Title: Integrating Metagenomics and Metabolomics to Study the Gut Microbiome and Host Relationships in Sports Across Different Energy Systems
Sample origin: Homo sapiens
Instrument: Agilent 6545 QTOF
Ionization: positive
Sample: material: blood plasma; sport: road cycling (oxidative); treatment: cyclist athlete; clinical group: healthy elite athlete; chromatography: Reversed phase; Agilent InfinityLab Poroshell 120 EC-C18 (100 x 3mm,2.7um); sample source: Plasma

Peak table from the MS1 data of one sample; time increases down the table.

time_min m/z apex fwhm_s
11.39 166.063 4.8e3 4
11.39 258.110 4.7e3 4
11.39 240.100 3.7e3 5
11.39 613.420 3.5e3 4
11.39 803.978 3.5e3 4
11.39 564.316 2.8e3 6
11.39 1091.599 2.6e3 4
11.39 591.263 2.3e3 8
11.39 185.102 2.1e3 4
11.39 1033.641 1.9e3 4
11.39 600.262 1.8e3 6
11.39 1081.622 1.6e3 4
11.39 830.556 1.4e3 7
11.39 783.337 1.2e3 5
11.39 212.053 1.2e3 6
11.41 528.309 8.1e3 4
11.41 585.229 5.6e3 7
11.41 579.263 3.8e3 6
11.41 618.248 3.1e3 6
11.41 616.287 2.7e3 6
11.41 663.246 2.5e3 7
11.41 588.233 2.0e3 6
11.41 863.325 1.2e3 6
11.42 804.552 4.1e3 14
11.42 780.553 3.7e3 19
11.42 634.290 2.8e3 7
11.42 606.298 2.4e3 7
11.42 805.319 2.2e3 6
11.42 653.216 2.1e3 7
11.42 643.186 1.6e3 8
11.42 820.525 1.5e3 11
11.44 568.337 4.8e3 5
11.44 224.128 4.0e3 29
11.44 506.360 3.2e3 4
11.44 327.078 1.7e3 5
11.44 372.310 1.5e3 4
11.46 184.099 2.5e3 3
11.47 592.338 4.4e3 4
11.49 413.305 2.8e3 4
11.49 222.112 1.5e3 16
11.49 114.091 1.3e3 7
11.51 209.154 2.2e3 5
11.51 117.935 1.5e3 13
11.51 279.232 1.2e3 27
11.52 474.359 3.2e3 4
11.52 179.144 1.8e3 5
11.52 101.941 1.5e3 6
11.54 119.086 3.2e3 9
11.54 388.343 1.7e3 4
11.54 346.010 1.6e3 27
11.54 344.316 1.3e3 5
11.56 212.238 1.2e3 20
11.57 211.133 5.7e3 5
11.57 75.946 5.3e3 28
11.57 191.086 3.4e3 3
11.57 510.213 2.0e3 4
11.57 298.381 1.7e3 22
11.57 279.093 1.3e3 10
11.57 256.301 1.2e3 9
11.57 155.071 1.2e3 4
11.59 436.283 4.6e3 4
11.59 476.276 4.2e3 4
11.59 314.278 3.4e3 9
11.59 282.279 2.2e3 4
11.59 508.213 1.8e3 4
11.59 93.955 1.3e3 6
11.59 149.060 1.2e3 6
11.61 338.342 5.4e3 15
11.61 193.122 1.4e3 5
11.62 249.185 6.8e3 4
11.62 579.260 3.4e3 3
11.62 369.352 1.4e3 69
11.64 596.264 7.7e3 9
11.64 591.263 4.5e3 8
11.64 613.420 4.2e3 7
11.64 580.293 4.0e3 9
11.64 949.626 3.3e3 4
11.64 314.030 3.2e3 7
11.64 842.346 2.1e3 8
11.64 1030.124 2.1e3 5
11.64 526.293 1.6e3 9
11.64 1042.589 1.4e3 7
11.64 199.037 1.4e3 4
11.66 599.441 7.9e3 6
11.66 762.980 6.7e3 6
11.66 507.325 6.6e3 6
11.66 754.991 5.5e3 7
11.66 508.322 5.0e3 7
11.66 166.063 4.6e3 5
11.66 1091.597 3.6e3 10
11.66 1017.129 2.6e3 4
11.66 240.100 2.6e3 6
11.66 316.025 1.9e3 4
11.66 522.840 1.8e3 5
11.66 554.259 1.4e3 8
11.66 769.466 1.2e3 4
11.67 1010.646 5.9e3 6
11.67 312.030 3.5e3 5
11.67 570.355 3.4e3 6
11.67 550.260 2.8e3 8
11.67 148.533 2.5e3 4
11.67 267.648 2.1e3 6
11.67 352.186 1.8e3 4
11.67 497.013 1.7e3 5
11.67 1046.640 1.6e3 4
11.67 237.993 1.5e3 4
11.69 1014.155 4.1e3 6
11.69 1043.136 4.0e3 5
11.69 552.261 3.8e3 8
11.69 1027.665 3.1e3 4
11.69 567.263 2.8e3 9
11.69 1094.601 2.3e3 5
11.69 1029.115 2.2e3 6
11.69 780.995 1.8e3 5
11.69 796.974 1.6e3 4
11.69 1092.706 1.6e3 4
11.69 311.032 1.5e3 4
11.71 1035.640 7.4e3 4
11.71 508.340 6.8e3 4
11.71 1074.597 5.3e3 4
11.71 841.343 5.1e3 8
11.71 1063.670 4.3e3 5
11.71 598.266 3.9e3 10
11.71 1065.649 2.8e3 7
11.71 765.984 2.6e3 7
11.71 975.641 2.6e3 4
11.71 600.263 2.3e3 9
11.71 1081.634 1.8e3 7
11.71 581.297 1.6e3 10
11.71 614.423 1.5e3 6
11.71 565.319 1.5e3 8
11.71 1055.638 1.5e3 6
11.71 1090.592 1.5e3 7
11.71 593.264 1.3e3 8
11.71 783.337 1.2e3 9
11.72 1080.563 8.3e3 5
11.72 1017.686 8.3e3 3
11.72 538.309 8.2e3 10
11.72 339.291 7.5e3 5
11.72 459.249 7.3e3 9
11.72 568.338 5.1e3 9
11.72 863.322 2.0e3 4
11.72 781.454 2.0e3 5
11.72 566.307 1.8e3 9
11.72 1039.670 1.6e3 8
11.72 584.312 1.5e3 7
11.72 578.255 1.3e3 12
11.72 551.261 1.2e3 8
11.72 1083.624 1.2e3 6
11.74 585.229 5.4e3 5
11.74 634.293 4.6e3 4
11.74 663.245 3.9e3 5
11.74 606.300 3.3e3 8
11.74 618.247 3.1e3 6
11.74 579.263 3.0e3 4
11.74 601.245 2.5e3 4
11.74 616.286 1.7e3 6
11.74 588.233 1.4e3 6
11.75 341.269 4.1e3 4
11.75 540.367 3.2e3 5
11.75 653.215 2.7e3 4
11.75 643.188 2.6e3 4
11.75 748.541 1.7e3 7
11.75 645.186 1.6e3 4
11.77 569.340 2.1e3 10
11.77 271.319 1.2e3 50
11.79 621.274 7.5e3 5
11.79 184.099 7.3e3 4
11.79 504.345 4.8e3 5
11.79 524.405 4.2e3 7
11.79 660.307 2.6e3 5
11.79 605.278 2.3e3 5
11.79 1070.599 1.9e3 5
11.79 1042.650 1.8e3 5
11.79 590.329 1.7e3 4
11.79 704.516 1.6e3 9
11.79 889.340 1.2e3 4
11.79 550.311 1.2e3 10
11.80 1043.705 8.4e3 4
11.80 564.323 3.8e3 5
11.80 1067.662 3.1e3 4
11.80 611.245 3.1e3 6
11.80 644.263 2.9e3 5
11.80 660.491 2.8e3 8
11.80 534.352 2.2e3 6
11.80 689.262 2.0e3 5
11.80 485.265 2.0e3 5
11.80 613.244 2.0e3 5
11.80 679.232 2.0e3 4
11.80 632.311 1.9e3 4
11.80 624.282 1.8e3 7
11.80 627.261 1.6e3 4
11.80 867.359 1.5e3 6
11.80 812.672 1.4e3 7
11.80 576.279 1.4e3 9
11.80 105.070 1.4e3 18
11.80 604.273 1.3e3 4
11.82 240.269 4.7e3 4
11.82 616.465 2.5e3 10
11.82 346.010 1.3e3 10
